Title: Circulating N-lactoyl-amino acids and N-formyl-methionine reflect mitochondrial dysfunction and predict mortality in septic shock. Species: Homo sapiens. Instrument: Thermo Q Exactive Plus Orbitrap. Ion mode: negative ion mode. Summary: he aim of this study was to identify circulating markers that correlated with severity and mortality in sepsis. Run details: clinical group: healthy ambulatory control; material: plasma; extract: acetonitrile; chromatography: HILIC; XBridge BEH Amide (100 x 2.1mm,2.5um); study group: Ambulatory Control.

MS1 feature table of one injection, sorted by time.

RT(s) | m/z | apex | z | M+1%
302 | 100.031 | 5.0e5 | - | -
302 | 210.088 | 4.8e5 | - | -
302 | 599.135 | 2.8e5 | - | -
302 | 117.929 | 2.4e5 | - | -
302 | 182.025 | 2.1e5 | - | -
302 | 116.060 | 2.0e5 | - | -
302 | 355.145 | 1.9e5 | - | -
302 | 114.934 | 1.4e5 | - | -
302 | 369.121 | 9.1e4 | - | -
303 | 703.216 | 7.8e5 | - | -
303 | 132.066 | 6.5e5 | - | -
303 | 302.092 | 6.4e5 | - | -
303 | 217.048 | 4.5e5 | - | -
303 | 73.020 | 4.1e5 | - | -
303 | 308.111 | 4.0e5 | - | -
303 | 314.155 | 4.0e5 | - | -
303 | 185.066 | 3.7e5 | - | -
303 | 292.140 | 3.0e5 | - | -
303 | 173.093 | 2.9e5 | - | -
303 | 309.088 | 2.9e5 | - | -
303 | 533.106 | 2.5e5 | - | -
303 | 298.160 | 2.4e5 | - | -
303 | 203.104 | 2.4e5 | - | -
303 | 558.211 | 1.9e5 | - | -
303 | 185.057 | 1.9e5 | - | -
303 | 312.086 | 1.9e5 | - | -
303 | 157.037 | 1.3e5 | - | -
303 | 99.020 | 1.2e5 | - | -
303 | 195.051 | 1.2e5 | - | -
303 | 172.098 | 1.2e5 | - | -
303 | 92.975 | 8.0e4 | - | -
303 | 324.093 | 7.9e4 | - | -
304 | 248.072 | 8.1e5 | - | -
304 | 285.083 | 6.6e5 | - | -
304 | 173.057 | 6.4e5 | - | -
304 | 553.189 | 6.3e5 | 1 | 20
304 | 291.103 | 6.0e5 | - | -
304 | 559.209 | 5.5e5 | - | -
304 | 299.136 | 5.0e5 | - | -
304 | 360.097 | 4.7e5 | - | -
